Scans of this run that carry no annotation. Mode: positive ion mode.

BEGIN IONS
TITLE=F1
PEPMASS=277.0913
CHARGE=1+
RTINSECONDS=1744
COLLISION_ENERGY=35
126.9794 19
160.9675 9
215.1117 7
216.9400 7
229.1051 8
231.0014 68
235.2306 100
248.7640 9
255.0503 11
259.0071 56
END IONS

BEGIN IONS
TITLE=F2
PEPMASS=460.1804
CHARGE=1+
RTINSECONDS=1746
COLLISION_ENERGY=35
166.0417 100
END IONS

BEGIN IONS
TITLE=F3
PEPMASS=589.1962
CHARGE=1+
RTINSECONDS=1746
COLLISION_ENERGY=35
295.1742 32
355.1553 34
412.9688 100
445.3994 30
456.1740 31
457.6788 43
503.1415 85
521.8213 31
522.9088 34
576.8342 33
END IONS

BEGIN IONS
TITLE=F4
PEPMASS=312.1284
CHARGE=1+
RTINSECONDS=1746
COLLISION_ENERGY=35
104.9995 3
126.9680 1
230.9653 23
248.2378 2
249.0432 9
259.1089 6
266.0807 2
276.9066 100
END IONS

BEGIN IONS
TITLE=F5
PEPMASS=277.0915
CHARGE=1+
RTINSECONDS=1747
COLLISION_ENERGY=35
126.9869 31
205.1658 8
216.9994 12
229.2198 10
230.9612 100
235.1935 95
258.0793 7
259.1698 69
260.1598 7
267.8155 9
END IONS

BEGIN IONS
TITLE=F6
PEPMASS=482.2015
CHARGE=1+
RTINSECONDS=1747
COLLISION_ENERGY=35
165.9978 100
319.1956 4
320.1588 3
335.2036 2
350.1819 4
418.1602 1
437.9956 2
439.7623 2
463.5583 2
464.1841 4
END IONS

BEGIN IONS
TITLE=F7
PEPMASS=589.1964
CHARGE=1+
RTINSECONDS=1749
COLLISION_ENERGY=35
294.2533 41
413.0737 100
443.4186 42
460.0844 45
541.1425 62
542.9149 57
561.6745 73
571.2932 98
573.4682 83
574.4756 72
END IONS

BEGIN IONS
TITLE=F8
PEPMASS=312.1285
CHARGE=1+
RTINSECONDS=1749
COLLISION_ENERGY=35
104.9809 2
126.9929 1
230.9366 22
248.2924 2
249.0383 9
259.1232 6
266.1016 2
276.8472 100
END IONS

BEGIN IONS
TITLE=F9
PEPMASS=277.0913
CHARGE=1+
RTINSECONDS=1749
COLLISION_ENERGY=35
126.9876 30
160.8572 5
213.2105 5
229.0800 6
230.9976 100
235.1642 72
246.1459 6
258.9909 74
268.1033 5
268.7435 6
END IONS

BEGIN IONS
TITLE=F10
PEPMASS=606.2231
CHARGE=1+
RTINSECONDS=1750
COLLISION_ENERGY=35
312.0653 26
395.1695 37
421.2321 16
443.2701 20
444.2127 20
473.1215 22
490.3087 22
587.4210 26
588.4767 100
596.8425 22
END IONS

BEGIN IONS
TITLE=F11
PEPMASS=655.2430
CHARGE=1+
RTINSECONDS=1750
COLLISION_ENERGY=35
343.2510 66
428.7864 74
451.4862 76
492.7217 57
609.6944 100
611.0118 69
635.4150 60
636.4802 58
637.2328 88
645.4636 77
END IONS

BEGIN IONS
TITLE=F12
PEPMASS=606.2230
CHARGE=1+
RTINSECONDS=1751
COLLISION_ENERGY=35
395.0959 100
441.4536 47
443.2602 71
444.3262 49
472.9962 55
493.4111 50
547.5167 59
579.6022 65
587.5558 49
588.3812 77
END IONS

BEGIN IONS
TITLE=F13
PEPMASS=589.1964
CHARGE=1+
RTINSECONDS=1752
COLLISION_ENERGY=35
340.3039 51
375.1332 52
413.2070 47
529.7073 55
534.4125 100
554.2519 24
565.7599 43
569.3948 47
572.3796 94
581.5858 50
END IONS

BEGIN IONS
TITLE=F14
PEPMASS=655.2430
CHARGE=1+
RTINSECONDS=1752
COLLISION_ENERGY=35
277.1512 23
358.4096 22
480.1427 22
492.3517 20
585.0837 27
609.2607 20
621.6406 31
637.2154 100
638.3394 20
646.6746 38
END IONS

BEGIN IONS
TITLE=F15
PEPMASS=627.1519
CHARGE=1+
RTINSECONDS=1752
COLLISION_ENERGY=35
333.1790 12
349.1226 8
465.1912 7
471.3876 35
479.1620 6
497.1263 14
539.1857 100
582.9985 12
608.2296 6
609.1723 12
END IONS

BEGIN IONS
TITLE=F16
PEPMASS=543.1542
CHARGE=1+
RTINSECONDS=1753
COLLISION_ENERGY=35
317.1730 100
339.0729 20
358.1403 11
380.2073 82
381.2430 73
396.2422 15
512.4454 12
518.3530 17
524.4013 23
525.2175 22
END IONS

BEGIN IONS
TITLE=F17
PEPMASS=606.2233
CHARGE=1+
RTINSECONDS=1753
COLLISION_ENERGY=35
233.2043 54
312.1124 68
425.2446 47
443.4014 100
444.3040 69
459.1618 71
473.7766 49
474.4492 34
587.7216 91
588.6323 88
END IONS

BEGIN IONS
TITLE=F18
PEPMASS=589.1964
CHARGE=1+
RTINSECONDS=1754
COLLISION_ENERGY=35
238.0370 39
356.2773 36
408.1141 74
413.0487 77
443.2735 88
510.4854 34
553.5045 64
571.1796 100
572.2239 68
581.0738 50
END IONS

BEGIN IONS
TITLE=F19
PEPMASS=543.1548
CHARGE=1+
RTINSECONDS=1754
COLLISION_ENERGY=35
317.1752 100
367.3015 10
380.2141 71
381.2117 49
414.1963 10
478.8339 10
524.5370 26
525.4824 18
526.5718 10
534.0196 10
END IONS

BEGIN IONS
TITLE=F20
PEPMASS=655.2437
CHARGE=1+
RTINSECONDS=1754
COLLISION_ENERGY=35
197.1223 48
414.3566 52
448.2159 32
523.8424 30
580.4772 37
598.5669 77
623.7604 30
636.5825 54
637.3890 100
644.4470 42
END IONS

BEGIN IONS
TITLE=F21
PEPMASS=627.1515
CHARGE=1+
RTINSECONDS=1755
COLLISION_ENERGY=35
326.2495 6
349.2458 8
465.3718 8
470.8346 11
471.4822 26
497.1870 16
537.0541 6
539.1660 100
582.9354 7
609.3044 6
END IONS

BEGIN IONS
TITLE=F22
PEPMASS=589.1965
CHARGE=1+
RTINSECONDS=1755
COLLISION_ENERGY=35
412.9672 54
414.0513 69
442.1820 53
443.0209 58
503.9033 75
539.4292 44
546.4380 38
551.0692 44
572.1142 100
573.2767 68
END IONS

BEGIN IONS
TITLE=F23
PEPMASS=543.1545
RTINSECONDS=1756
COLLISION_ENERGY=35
317.0943 100
380.2227 40
381.2259 12
409.0797 12
477.9556 6
479.1105 6
499.1445 7
524.1602 6
524.8199 15
525.4947 21
END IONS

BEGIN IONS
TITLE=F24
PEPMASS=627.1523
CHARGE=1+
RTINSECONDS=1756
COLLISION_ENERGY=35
333.1160 5
349.2371 5
465.2277 7
471.2506 30
497.2771 11
539.2084 100
560.6671 5
604.0797 6
608.2078 5
609.0805 9
END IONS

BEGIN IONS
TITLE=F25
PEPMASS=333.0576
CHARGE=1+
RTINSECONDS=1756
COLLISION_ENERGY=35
170.9969 69
185.1622 21
243.0766 20
260.9172 28
281.2115 13
287.1406 31
288.9855 90
297.0032 16
315.1682 100
318.0157 19
END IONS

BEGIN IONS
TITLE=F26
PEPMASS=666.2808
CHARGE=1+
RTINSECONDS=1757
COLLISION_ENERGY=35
307.1317 40
342.1833 42
419.9517 92
438.0991 44
503.7902 99
511.2089 42
546.7319 38
598.3433 91
622.0290 100
637.7918 77
END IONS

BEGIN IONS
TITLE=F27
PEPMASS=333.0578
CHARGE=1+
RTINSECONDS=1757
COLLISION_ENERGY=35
170.1380 26
170.9816 58
255.1243 30
261.2129 21
287.1174 32
289.0784 100
305.9915 24
314.1931 27
315.2170 49
320.2234 18
END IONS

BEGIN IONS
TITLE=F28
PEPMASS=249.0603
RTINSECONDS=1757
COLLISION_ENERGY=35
109.0007 5
116.0700 5
127.0077 30
144.9901 6
172.9342 15
193.2016 5
203.0072 5
213.0805 6
221.0076 3
230.9710 100
END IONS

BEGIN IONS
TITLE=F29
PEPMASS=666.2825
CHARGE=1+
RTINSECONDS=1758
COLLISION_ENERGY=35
256.9895 24
326.2595 24
468.2935 38
504.2679 100
531.9203 29
567.4280 44
572.4985 32
630.3694 28
648.5889 63
666.2734 27
END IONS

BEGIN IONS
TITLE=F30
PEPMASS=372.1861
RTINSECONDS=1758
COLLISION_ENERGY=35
114.9139 5
163.0471 5
193.0176 6
223.0709 14
240.1068 4
258.7974 34
294.8829 100
353.2006 8
354.2005 29
354.8868 38
END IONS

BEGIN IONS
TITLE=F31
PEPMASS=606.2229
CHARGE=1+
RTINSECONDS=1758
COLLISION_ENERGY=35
475.2769 41
486.4171 35
502.3014 38
519.7382 45
526.1923 47
540.6037 73
555.0208 41
588.1818 96
589.3289 100
591.7354 88
END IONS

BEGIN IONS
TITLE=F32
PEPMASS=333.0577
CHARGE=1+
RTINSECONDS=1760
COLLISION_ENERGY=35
171.1083 100
203.1464 17
208.9460 12
259.2143 13
261.1195 36
289.0420 91
297.0994 12
301.1544 17
314.2468 27
315.2729 73
END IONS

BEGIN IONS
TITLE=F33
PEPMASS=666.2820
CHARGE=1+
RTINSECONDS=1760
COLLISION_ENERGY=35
320.9839 68
486.2473 87
537.2235 47
548.2927 40
557.9397 77
585.8293 38
639.0107 72
648.4539 48
649.0831 48
651.5097 100
END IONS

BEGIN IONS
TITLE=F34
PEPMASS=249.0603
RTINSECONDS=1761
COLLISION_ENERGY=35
114.9579 8
116.0919 4
127.0029 23
144.9931 4
173.0622 27
193.1981 6
203.0983 7
212.9967 7
221.1305 7
230.9963 100
END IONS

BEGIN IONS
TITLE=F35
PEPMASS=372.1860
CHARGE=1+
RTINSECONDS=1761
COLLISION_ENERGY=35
162.9198 6
192.9799 8
257.9478 9
258.9518 39
294.2440 11
294.9224 100
326.3105 8
353.1894 11
354.0710 28
354.8999 48
END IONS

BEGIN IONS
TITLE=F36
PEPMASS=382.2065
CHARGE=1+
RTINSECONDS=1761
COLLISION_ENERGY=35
167.0734 20
184.9469 11
220.1553 33
279.9443 12
310.3815 15
311.2055 18
322.3576 13
329.2150 13
346.3269 38
364.4102 100
END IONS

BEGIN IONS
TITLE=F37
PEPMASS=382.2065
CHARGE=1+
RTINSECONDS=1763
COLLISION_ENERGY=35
167.0502 56
220.0711 31
310.3878 20
311.1977 25
329.1388 19
335.3810 20
363.1101 31
364.2432 100
365.1250 17
372.4138 20
END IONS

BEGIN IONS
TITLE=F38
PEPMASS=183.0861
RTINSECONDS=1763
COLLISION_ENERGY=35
68.9702 3
86.9878 1
98.9403 4
110.9846 3
129.0319 12
141.9376 8
146.9881 62
164.9790 100
END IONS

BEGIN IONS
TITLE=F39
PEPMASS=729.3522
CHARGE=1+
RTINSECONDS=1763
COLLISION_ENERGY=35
277.1425 48
305.0323 65
311.2333 52
365.3016 95
417.2113 48
529.4921 56
567.2274 48
668.5920 73
675.0546 48
711.5298 100
END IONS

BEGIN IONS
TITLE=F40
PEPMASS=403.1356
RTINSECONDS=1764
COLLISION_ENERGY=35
240.9245 14
318.7325 14
336.9694 20
356.8566 18
360.0018 15
366.9959 17
372.8891 16
384.1562 46
385.1632 100
386.2682 20
END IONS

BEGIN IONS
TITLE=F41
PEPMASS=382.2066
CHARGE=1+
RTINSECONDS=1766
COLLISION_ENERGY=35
120.9999 6
167.0723 59
220.1768 12
311.2010 8
328.1330 22
329.0066 33
345.9664 9
364.2177 100
365.1484 8
373.2259 9
END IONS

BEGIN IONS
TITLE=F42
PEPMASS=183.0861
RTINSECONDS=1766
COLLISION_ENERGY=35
68.9935 4
86.9564 1
98.9803 3
111.0434 3
128.9470 12
141.9538 8
146.9674 64
164.9373 100
END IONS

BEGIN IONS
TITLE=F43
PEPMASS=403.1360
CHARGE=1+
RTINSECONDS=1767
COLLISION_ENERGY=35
223.0487 32
240.0420 23
241.0895 22
298.8783 18
339.2725 27
340.2611 38
359.3301 28
384.3985 48
385.2653 100
394.3939 19
END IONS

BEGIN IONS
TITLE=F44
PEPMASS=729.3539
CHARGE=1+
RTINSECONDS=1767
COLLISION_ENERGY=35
361.2066 42
364.9451 41
373.3619 49
401.0961 41
419.1404 61
435.2003 36
548.8066 52
567.2806 100
596.5668 70
690.2129 66
END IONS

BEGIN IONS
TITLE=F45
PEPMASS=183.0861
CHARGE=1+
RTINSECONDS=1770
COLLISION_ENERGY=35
68.9346 5
86.9449 1
98.8881 3
110.9427 4
128.9852 11
141.9274 7
146.9756 60
155.0496 1
164.9724 100
END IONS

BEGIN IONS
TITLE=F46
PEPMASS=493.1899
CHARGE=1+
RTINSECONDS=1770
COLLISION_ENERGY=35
317.0998 64
331.1464 56
346.3439 62
361.0345 34
431.1483 39
447.3065 31
457.2221 32
474.2543 67
475.3503 100
483.6938 31
END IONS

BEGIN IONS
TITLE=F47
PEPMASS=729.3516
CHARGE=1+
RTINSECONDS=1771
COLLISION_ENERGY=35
287.0019 16
359.0862 46
365.2817 21
419.0741 100
561.9803 20
566.8917 85
609.2101 17
672.4603 19
690.2871 15
711.0993 15
END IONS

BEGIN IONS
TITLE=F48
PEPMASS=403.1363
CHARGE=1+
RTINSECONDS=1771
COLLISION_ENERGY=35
241.0663 22
289.2510 13
298.3167 18
312.9880 21
358.2296 18
379.4459 15
384.1146 58
385.1349 100
393.3701 15
394.2382 17
END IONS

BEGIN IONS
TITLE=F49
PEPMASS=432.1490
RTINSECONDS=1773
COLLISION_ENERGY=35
137.9370 28
264.1571 9
270.1936 21
282.1637 21
284.0845 24
295.0667 19
299.9961 100
323.2362 17
413.2663 50
414.2798 42
END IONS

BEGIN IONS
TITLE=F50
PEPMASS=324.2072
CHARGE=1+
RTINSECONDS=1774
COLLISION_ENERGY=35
212.1303 3
268.1912 100
END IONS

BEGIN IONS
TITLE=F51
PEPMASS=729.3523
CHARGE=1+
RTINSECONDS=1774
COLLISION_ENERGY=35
366.1119 46
419.1906 39
420.2894 65
554.6242 27
568.1083 100
584.0890 35
592.1349 32
661.9920 30
697.4208 32
712.3472 32
END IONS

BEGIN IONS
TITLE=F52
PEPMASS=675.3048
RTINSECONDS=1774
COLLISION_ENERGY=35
328.0203 10
365.2152 17
499.3735 9
512.6978 9
513.3064 10
530.2064 12
557.2789 11
643.0839 14
656.9174 100
666.0289 20
END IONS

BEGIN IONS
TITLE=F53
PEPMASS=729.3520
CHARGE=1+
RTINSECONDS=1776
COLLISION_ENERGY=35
365.1248 15
366.0999 15
419.0281 62
420.0714 46
554.2924 11
567.0158 82
568.1972 100
581.5489 14
684.2592 9
712.1716 35
END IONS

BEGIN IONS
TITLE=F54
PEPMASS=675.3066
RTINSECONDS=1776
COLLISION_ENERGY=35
364.9924 78
512.8651 74
552.2277 59
579.7599 44
616.5603 94
624.8823 49
643.0153 100
656.8030 42
657.5063 58
658.5102 41
END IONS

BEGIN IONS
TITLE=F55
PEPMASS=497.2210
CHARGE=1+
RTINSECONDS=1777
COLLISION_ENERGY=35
167.1223 31
289.2095 24
317.2952 22
335.2040 60
349.3456 21
379.3119 22
412.0822 19
430.8586 25
451.3148 36
479.2709 100
END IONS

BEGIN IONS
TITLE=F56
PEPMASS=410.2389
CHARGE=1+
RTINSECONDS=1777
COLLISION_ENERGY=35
121.1165 15
139.0556 13
167.1056 100
173.0669 17
190.9284 15
213.0702 37
293.1292 10
311.1479 73
328.7466 10
392.2588 14
END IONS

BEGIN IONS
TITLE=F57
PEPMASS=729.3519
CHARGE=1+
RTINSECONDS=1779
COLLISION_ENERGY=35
359.2975 15
402.2501 13
419.0845 36
420.1836 20
567.1750 44
568.1968 100
583.3117 12
610.2921 17
694.4739 14
712.3779 42
END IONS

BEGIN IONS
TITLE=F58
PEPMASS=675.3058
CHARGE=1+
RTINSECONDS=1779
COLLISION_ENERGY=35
513.1953 100
526.9244 20
529.6503 19
576.1824 28
595.4210 34
619.3054 21
621.7204 29
642.6031 31
657.3016 19
658.3677 18
END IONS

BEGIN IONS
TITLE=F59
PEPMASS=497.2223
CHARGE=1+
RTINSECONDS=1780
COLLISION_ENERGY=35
167.1531 21
299.2918 25
311.0596 31
317.3110 16
328.8535 13
335.1901 50
396.9224 19
420.3997 29
463.8904 19
479.2639 100
END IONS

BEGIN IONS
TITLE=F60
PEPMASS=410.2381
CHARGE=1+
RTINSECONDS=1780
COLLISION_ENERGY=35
121.0471 13
139.0774 16
166.1384 17
167.0153 100
172.9905 17
190.9196 15
213.1139 19
310.2783 17
311.1786 62
392.2986 13
END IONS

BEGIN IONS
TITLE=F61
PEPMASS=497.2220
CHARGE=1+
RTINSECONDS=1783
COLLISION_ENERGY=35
167.0988 16
311.1907 16
316.7197 10
335.3109 18
365.0788 15
424.4519 10
459.3328 10
479.2550 100
487.7031 14
488.6867 17
END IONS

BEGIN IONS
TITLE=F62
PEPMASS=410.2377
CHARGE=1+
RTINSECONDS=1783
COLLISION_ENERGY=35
121.0636 17
139.0255 15
166.0869 13
167.0300 100
173.0096 14
190.9272 12
213.1945 25
310.3272 18
311.2145 71
328.8672 14
END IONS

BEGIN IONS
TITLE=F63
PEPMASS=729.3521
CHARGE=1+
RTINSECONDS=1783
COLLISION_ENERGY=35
303.3527 21
345.3900 34
367.2614 27
403.0427 23
420.4310 33
421.2194 100
569.3499 47
593.0688 57
632.5370 21
713.2975 51
END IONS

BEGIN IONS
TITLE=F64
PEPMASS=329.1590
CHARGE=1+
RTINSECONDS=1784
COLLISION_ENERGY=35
126.9627 12
149.1320 18
151.0533 20
167.0775 100
173.0450 11
190.8938 20
252.9077 16
293.1559 12
311.0249 85
312.0262 11
END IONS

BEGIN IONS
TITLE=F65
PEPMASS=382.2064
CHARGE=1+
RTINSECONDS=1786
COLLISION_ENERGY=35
167.0082 100
184.9222 9
293.1414 6
311.1453 20
329.1548 29
346.2285 31
346.8795 27
363.3659 12
372.7161 5
373.4496 5
END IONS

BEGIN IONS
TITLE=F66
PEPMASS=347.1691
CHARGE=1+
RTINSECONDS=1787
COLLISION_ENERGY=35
139.1751 80
157.1469 14
167.0574 38
185.0306 100
287.1037 17
303.2259 48
311.0560 15
328.9530 71
337.6690 35
338.7817 14
END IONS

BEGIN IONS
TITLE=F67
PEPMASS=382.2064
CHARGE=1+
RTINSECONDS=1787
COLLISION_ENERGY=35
166.9627 37
168.0491 100
221.0758 30
293.0998 17
312.1297 26
330.1813 18
347.2971 39
351.0526 18
364.7545 50
375.1297 16
END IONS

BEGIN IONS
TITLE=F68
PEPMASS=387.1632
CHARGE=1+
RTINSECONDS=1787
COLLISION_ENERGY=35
165.0303 2
207.2413 1
224.1057 2
225.2365 2
245.0548 100
268.1235 2
324.9557 1
369.1835 5
END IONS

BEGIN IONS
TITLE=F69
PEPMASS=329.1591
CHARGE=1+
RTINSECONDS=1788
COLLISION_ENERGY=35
127.1423 12
149.0659 16
151.1613 15
167.0427 90
190.9820 17
251.0213 15
253.0414 21
283.2831 12
311.2304 100
312.2549 14
END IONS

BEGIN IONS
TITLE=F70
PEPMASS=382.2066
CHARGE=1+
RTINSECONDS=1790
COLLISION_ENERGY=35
121.1138 8
167.0998 100
185.0871 5
220.0835 11
310.1849 7
311.0341 34
328.7225 52
345.3029 5
363.3535 10
364.3429 43
END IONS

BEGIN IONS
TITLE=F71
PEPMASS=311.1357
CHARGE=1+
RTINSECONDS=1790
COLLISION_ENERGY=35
121.0288 13
139.1099 43
149.0510 32
167.0478 100
173.1545 13
191.0648 12
275.2036 18
283.1036 26
293.2311 94
294.2218 17
END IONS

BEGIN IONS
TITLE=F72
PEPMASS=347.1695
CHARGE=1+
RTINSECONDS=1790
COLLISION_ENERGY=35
116.0435 20
139.0851 100
157.1139 29
167.0477 45
185.0256 87
287.2655 20
300.9778 19
303.1671 16
329.3083 56
337.9555 43
END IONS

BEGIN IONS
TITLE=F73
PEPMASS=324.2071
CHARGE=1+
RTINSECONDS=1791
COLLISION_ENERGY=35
212.0485 3
268.1506 100
END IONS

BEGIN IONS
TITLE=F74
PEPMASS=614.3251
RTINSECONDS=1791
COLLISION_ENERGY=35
406.0281 34
438.4780 24
484.2585 22
487.1843 28
496.3218 24
549.1091 100
561.1746 32
569.6094 25
596.3305 36
604.4912 23
END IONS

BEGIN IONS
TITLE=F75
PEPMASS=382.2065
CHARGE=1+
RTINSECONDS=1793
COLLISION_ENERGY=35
167.0686 100
184.9795 12
293.0425 11
310.7472 26
328.8633 48
346.1454 43
347.0668 24
363.1773 13
364.2447 82
364.9778 29
END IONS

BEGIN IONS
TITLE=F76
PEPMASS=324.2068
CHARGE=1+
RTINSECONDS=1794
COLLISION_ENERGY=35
162.0921 1
212.0539 3
268.1688 100
END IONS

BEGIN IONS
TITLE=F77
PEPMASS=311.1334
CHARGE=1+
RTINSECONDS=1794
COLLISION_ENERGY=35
139.1469 27
149.1104 34
167.0632 58
245.1296 13
247.2257 12
265.1466 23
275.2176 24
283.0878 22
293.1177 100
294.0262 28
END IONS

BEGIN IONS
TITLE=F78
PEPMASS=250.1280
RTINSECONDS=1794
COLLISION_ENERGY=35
88.0120 100
136.0046 65
180.2232 1
204.0112 1
208.8870 5
226.8853 1
232.0787 9
232.9651 1
END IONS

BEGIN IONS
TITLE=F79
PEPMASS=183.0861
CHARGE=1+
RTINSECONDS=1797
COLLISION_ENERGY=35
69.0281 4
86.9264 1
99.0407 3
111.0096 3
129.0267 11
141.8840 7
146.9797 59
165.0563 100
END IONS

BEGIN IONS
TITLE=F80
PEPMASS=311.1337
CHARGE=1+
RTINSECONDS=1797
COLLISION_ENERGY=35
138.9373 15
149.1009 29
167.0044 24
182.1168 14
246.9493 33
265.1712 19
274.9086 11
283.2194 21
293.0403 100
294.0707 34
END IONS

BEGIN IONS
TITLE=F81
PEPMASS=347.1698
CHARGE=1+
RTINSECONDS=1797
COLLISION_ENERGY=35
116.0341 13
139.1020 81
149.1023 5
157.0919 17
167.1237 31
184.9976 100
287.1472 13
315.2448 8
329.1403 22
337.8028 35
END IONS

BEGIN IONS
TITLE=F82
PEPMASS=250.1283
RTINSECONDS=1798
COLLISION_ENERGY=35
88.0571 100
136.0040 39
173.0880 1
174.0454 1
208.9853 2
232.1407 6
END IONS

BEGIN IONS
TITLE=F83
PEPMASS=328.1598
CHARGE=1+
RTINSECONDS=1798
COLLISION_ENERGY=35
102.9426 7
148.8633 43
223.9035 3
252.1693 2
269.1762 3
271.2475 4
300.1616 2
310.1346 22
310.7602 100
319.0811 2
END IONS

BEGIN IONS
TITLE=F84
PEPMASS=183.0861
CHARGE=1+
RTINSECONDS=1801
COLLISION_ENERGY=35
69.0161 3
87.0072 1
99.0075 3
110.9426 3
129.0005 12
142.0078 5
146.9893 57
164.9524 100
END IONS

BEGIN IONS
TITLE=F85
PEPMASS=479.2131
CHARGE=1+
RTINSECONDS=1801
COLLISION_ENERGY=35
167.1827 25
256.9901 23
281.1876 45
299.0882 35
310.1252 51
317.0791 100
347.1864 49
435.0083 23
452.6528 24
461.2474 68
END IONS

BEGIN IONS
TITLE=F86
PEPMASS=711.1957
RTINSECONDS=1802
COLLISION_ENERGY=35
401.1170 42
407.2593 73
494.4108 49
536.1513 45
568.4934 41
578.6830 73
647.2932 38
677.8887 55
692.4976 100
701.6339 50
END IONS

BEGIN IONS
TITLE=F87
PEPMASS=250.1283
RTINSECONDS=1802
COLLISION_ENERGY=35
87.9452 100
127.0859 1
136.0576 33
144.9293 1
174.1100 1
204.1303 2
208.9664 3
232.0491 8
END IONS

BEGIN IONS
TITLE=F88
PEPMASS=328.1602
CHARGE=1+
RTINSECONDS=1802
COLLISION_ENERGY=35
103.0384 17
148.9400 100
166.0858 8
223.8286 7
270.3102 7
271.2076 19
282.2629 12
284.3109 12
319.1216 15
319.7239 11
END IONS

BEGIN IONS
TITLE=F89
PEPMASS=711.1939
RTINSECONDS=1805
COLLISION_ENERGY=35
427.0661 43
531.1583 64
549.0497 50
579.3174 100
605.1128 64
647.7242 33
677.9835 34
693.6014 99
694.3885 60
701.9955 59
END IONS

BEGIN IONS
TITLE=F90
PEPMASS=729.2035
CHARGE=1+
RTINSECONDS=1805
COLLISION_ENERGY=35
380.9310 28
464.3642 31
465.4326 21
596.5032 100
613.4462 25
614.0565 23
667.7622 52
695.9230 21
703.1547 55
711.3019 53
END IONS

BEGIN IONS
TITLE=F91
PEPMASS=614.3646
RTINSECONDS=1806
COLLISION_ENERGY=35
438.1829 69
452.0544 65
482.3118 53
483.5863 48
524.3311 72
556.3038 55
561.2533 63
569.9509 35
577.0438 40
596.1507 100
END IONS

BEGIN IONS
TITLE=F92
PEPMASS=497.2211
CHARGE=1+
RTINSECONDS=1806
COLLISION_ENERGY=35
317.3201 25
335.0371 39
347.2658 15
350.1403 11
364.4036 14
404.1586 12
434.0666 18
453.2351 23
479.2458 100
487.3831 10
END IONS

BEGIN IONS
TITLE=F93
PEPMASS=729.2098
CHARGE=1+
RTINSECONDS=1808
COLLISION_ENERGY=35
349.2492 67
462.3207 72
464.1968 54
465.4808 39
537.3297 46
538.3577 32
567.2518 47
596.4456 41
699.3614 40
711.4457 100
END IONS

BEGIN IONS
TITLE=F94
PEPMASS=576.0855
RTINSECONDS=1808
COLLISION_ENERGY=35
343.9542 8
355.0209 3
370.0995 2
372.0559 100
407.4001 5
408.1395 2
447.0917 55
501.0569 2
557.3683 3
558.2619 13
END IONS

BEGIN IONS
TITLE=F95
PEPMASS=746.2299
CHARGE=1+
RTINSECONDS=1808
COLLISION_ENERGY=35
260.9662 78
414.9479 20
584.3085 25
646.8116 33
650.0565 24
709.9971 30
712.4092 35
727.2944 33
728.3439 100
734.8182 22
END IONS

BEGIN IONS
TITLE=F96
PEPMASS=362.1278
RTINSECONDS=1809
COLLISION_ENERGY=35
118.9586 5
136.9260 11
165.0388 6
182.9224 100
199.1107 4
201.1454 3
316.2728 3
317.2040 3
343.1106 11
343.8649 5
END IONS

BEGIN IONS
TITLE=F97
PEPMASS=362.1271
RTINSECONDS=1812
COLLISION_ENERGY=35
118.9867 5
136.9247 7
164.9120 7
182.9688 100
199.0715 3
200.1323 4
317.1964 3
343.1833 13
344.1477 28
344.8662 39
END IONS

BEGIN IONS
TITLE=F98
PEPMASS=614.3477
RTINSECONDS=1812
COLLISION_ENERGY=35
416.2245 52
438.0717 56
440.9041 39
452.2406 100
481.5795 33
534.5514 72
561.3597 76
570.2961 37
588.6006 46
596.2736 71
END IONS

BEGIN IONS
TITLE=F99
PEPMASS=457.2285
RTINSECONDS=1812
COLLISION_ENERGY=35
289.1827 40
298.1082 10
307.1634 11
319.0993 11
325.0991 31
412.2126 13
413.2670 12
438.4089 33
439.1831 100
440.2737 12
END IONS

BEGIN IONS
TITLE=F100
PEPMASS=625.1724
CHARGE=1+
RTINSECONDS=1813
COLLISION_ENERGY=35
286.0895 1
301.1032 52
463.2019 100
478.9991 1
493.3218 3
606.4146 1
607.4071 1
END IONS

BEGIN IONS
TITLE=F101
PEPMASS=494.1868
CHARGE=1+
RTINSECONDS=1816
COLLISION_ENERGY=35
162.9440 21
204.9575 20
247.1031 12
265.1380 19
300.8792 35
320.3616 33
321.0428 100
338.8575 77
363.3570 16
476.2137 13
END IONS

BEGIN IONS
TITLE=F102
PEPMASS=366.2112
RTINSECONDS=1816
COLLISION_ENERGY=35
158.1506 12
186.1100 1
204.1036 100
330.1272 1
348.2904 3
END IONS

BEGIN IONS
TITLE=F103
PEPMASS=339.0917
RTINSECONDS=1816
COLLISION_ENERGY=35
163.0214 5
204.9516 3
251.2341 3
265.2712 3
293.2453 5
303.2642 8
311.2687 7
321.0683 100
324.9470 4
329.9490 6
END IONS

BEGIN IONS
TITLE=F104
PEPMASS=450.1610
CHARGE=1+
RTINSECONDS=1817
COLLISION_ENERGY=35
145.0351 8
163.0292 27
302.8732 14
319.1643 6
320.2305 30
320.9018 100
338.8829 66
356.2075 42
431.1714 12
432.1251 10
END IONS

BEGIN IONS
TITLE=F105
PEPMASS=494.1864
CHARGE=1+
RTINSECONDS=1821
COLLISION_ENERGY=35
162.8330 28
186.9933 16
205.0602 18
229.0196 12
246.9607 13
265.0876 15
301.0281 24
320.2714 34
321.0555 100
338.8419 72
END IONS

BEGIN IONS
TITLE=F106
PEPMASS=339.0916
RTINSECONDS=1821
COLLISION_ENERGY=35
159.0907 6
162.9332 10
248.2391 5
293.1446 7
294.3309 5
303.2020 16
311.1331 7
321.2161 100
322.3123 4
330.2792 5
END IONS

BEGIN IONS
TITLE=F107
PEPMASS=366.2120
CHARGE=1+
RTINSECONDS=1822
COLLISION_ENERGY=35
158.0706 11
204.1042 100
348.1234 4
END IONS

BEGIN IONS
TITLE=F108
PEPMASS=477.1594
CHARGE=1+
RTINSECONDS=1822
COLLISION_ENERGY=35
229.1902 22
300.9459 18
387.1292 16
389.0035 14
397.0843 16
433.1961 18
441.0411 15
459.3259 100
467.5108 28
468.4855 22
END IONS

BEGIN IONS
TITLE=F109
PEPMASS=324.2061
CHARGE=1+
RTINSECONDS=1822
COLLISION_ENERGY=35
212.0529 3
268.2023 100
END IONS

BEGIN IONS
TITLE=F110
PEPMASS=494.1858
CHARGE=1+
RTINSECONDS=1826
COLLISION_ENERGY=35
162.9582 20
187.1171 11
204.9580 13
246.9613 16
265.1223 20
300.8594 26
320.1519 18
320.9681 100
338.2805 15
338.9094 58
END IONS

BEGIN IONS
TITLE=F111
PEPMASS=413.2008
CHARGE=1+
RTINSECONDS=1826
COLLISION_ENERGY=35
250.7456 18
280.8787 93
294.9162 12
320.9409 12
353.0179 13
367.3805 34
375.8720 12
394.3760 34
395.3158 100
404.2823 16
END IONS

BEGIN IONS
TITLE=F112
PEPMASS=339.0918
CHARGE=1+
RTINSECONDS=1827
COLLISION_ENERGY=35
145.1212 5
162.9480 7
279.1158 5
293.1568 8
295.1851 5
303.2012 11
311.2517 6
320.1533 18
321.0769 100
330.3036 5
END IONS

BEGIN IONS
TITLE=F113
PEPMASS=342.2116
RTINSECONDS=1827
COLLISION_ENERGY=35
116.9366 3
135.0637 100
180.0271 1
296.1854 3
300.7328 1
323.3334 2
324.3086 12
325.0440 3
333.2563 3
336.1469 1
END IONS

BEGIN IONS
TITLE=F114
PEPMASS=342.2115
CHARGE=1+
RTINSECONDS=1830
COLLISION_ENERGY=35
117.0801 3
135.0256 100
297.1812 1
324.3420 4
325.2398 1
333.1169 2
END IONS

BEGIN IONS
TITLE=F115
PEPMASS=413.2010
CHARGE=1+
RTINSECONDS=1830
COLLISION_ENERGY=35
251.1446 16
280.3302 42
281.0454 58
295.0916 17
323.2640 15
329.1440 17
367.2021 16
383.2576 16
395.3485 100
396.3310 18
END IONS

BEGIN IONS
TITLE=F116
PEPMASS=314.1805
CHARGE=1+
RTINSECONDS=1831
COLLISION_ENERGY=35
117.0506 1
134.9764 100
152.0222 1
286.2476 1
304.9881 1
END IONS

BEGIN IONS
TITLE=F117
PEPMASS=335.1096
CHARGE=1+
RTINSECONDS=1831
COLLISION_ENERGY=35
173.1397 17
233.0992 9
250.1981 5
271.2305 5
275.0975 5
288.1357 21
289.2666 10
299.2182 28
305.2313 5
317.2018 100
END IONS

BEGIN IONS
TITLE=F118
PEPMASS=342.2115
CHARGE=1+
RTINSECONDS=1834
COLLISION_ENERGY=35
117.0672 1
134.9724 100
285.3239 1
296.1978 1
END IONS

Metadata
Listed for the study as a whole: Petroselinum crispum, blank sample
MS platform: LTQ-FT (Thermo Fisher Scientific)
Sample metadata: treatment: cultivation shelf grown, 34S labeled; organism: Petroselinum crispum; cultivar: Paramount; tissue: shoot
Project: LC-MS analysis of parsley
